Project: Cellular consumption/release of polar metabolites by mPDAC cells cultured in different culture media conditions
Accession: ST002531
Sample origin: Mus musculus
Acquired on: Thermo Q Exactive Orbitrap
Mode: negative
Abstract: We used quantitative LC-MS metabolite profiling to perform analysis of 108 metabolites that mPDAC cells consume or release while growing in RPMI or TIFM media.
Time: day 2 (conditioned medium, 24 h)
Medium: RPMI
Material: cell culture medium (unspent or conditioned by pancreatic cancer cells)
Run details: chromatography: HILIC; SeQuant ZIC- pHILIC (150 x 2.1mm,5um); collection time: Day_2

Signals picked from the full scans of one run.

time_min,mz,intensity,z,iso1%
0.13,76.971,9.7e4,-,-
0.23,94.985,3.6e4,-,-
0.23,194.917,1.9e4,-,-
0.40,423.982,2.1e4,-,-
0.48,159.498,3.0e4,-,-
0.54,865.175,2.1e4,-,-
0.58,94.984,3.4e4,-,-
0.58,637.994,2.9e4,-,-
0.58,136.045,1.9e4,-,-
0.62,553.718,2.0e4,-,-
0.64,94.978,3.9e4,-,-
0.66,76.971,1.1e5,-,-
0.70,116.026,2.3e4,-,-
0.70,662.406,1.9e4,-,-
0.70,334.999,1.9e4,-,-
0.76,159.500,3.1e4,-,-
0.80,865.183,1.9e4,-,-
0.86,423.943,2.5e4,-,-
0.86,194.941,1.9e4,-,-
0.88,141.925,4.1e4,-,-
0.88,423.938,3.0e4,-,-
0.90,553.723,2.0e4,-,-
0.96,753.673,1.9e4,-,-
1.02,553.765,1.9e4,-,-
1.07,138.021,2.3e4,-,-
1.07,115.921,1.9e4,-,-
1.09,159.500,3.2e4,-,-
1.13,337.901,2.5e4,-,-
1.17,135.946,6.0e4,-,-
1.17,252.886,4.7e4,-,-
1.19,423.942,3.5e4,-,-
1.19,638.005,2.7e4,-,-
1.19,146.026,2.0e4,-,-
1.21,93.010,2.1e4,-,-
1.21,115.922,1.9e4,-,-
1.25,94.985,3.1e4,-,-
1.25,137.942,2.8e4,-,-
1.27,423.927,3.0e4,-,-
1.29,104.004,2.7e4,-,-
1.31,94.978,3.4e4,-,-
1.35,277.966,3.1e4,-,-
1.35,182.962,2.9e4,-,-
1.35,402.890,2.0e4,-,-
1.39,423.975,2.6e4,-,-
1.39,553.759,1.9e4,-,-
1.43,485.137,2.2e4,-,-
1.51,145.985,2.0e4,-,-
1.51,440.876,1.9e4,-,-
1.53,94.984,3.7e4,-,-
1.53,637.987,2.4e4,-,-
1.53,294.906,1.9e4,-,-
1.55,116.960,1.9e4,-,-
1.57,154.949,4.2e4,-,-
1.61,411.093,4.4e4,-,-
1.63,137.968,2.0e4,-,-
1.67,208.936,3.6e4,-,-
1.69,173.959,5.0e4,-,-
1.69,174.956,4.0e4,-,-
1.71,137.992,2.2e4,-,-
1.71,499.153,2.2e4,-,-
1.75,85.030,4.7e4,-,-
1.75,238.110,3.0e4,-,-
1.81,874.659,9.5e4,-,-
1.81,807.677,7.8e4,-,-
1.81,141.925,4.3e4,-,-
1.83,787.661,1.4e5,-,-
1.83,890.744,1.1e5,-,-
1.83,809.693,7.6e4,-,-
1.85,785.645,1.9e5,-,-
1.85,826.663,1.3e5,-,-
1.85,878.688,1.3e5,-,-
1.85,902.680,1.0e5,-,-
1.85,824.648,8.9e4,-,-
1.85,98.940,6.6e4,-,-
1.87,96.978,1.7e5,-,-
1.87,775.627,1.5e5,-,-
1.87,123.903,1.4e5,-,-
1.87,316.184,1.1e5,-,-
1.87,94.773,8.1e4,-,-
1.87,74.203,7.2e4,-,-
1.89,239.061,2.0e5,-,-
1.89,523.382,1.7e5,-,-
1.89,667.939,1.6e5,-,-
1.89,165.042,1.5e5,-,-
1.89,961.493,1.3e5,-,-
1.89,115.943,1.0e5,-,-
1.89,381.235,9.4e4,-,-
1.91,321.177,2.2e5,-,-
1.91,159.445,2.1e5,-,-
1.91,337.208,2.1e5,-,-
1.91,751.634,1.8e5,-,-
1.91,105.986,1.3e5,-,-
1.91,137.993,1.3e5,-,-
1.91,355.185,1.2e5,-,-
1.91,115.003,1.1e5,-,-
1.93,351.224,2.3e5,-,-
1.93,159.561,2.3e5,-,-
1.93,752.644,2.2e5,-,-
1.93,662.389,2.2e5,-,-
1.93,271.321,1.7e5,-,-
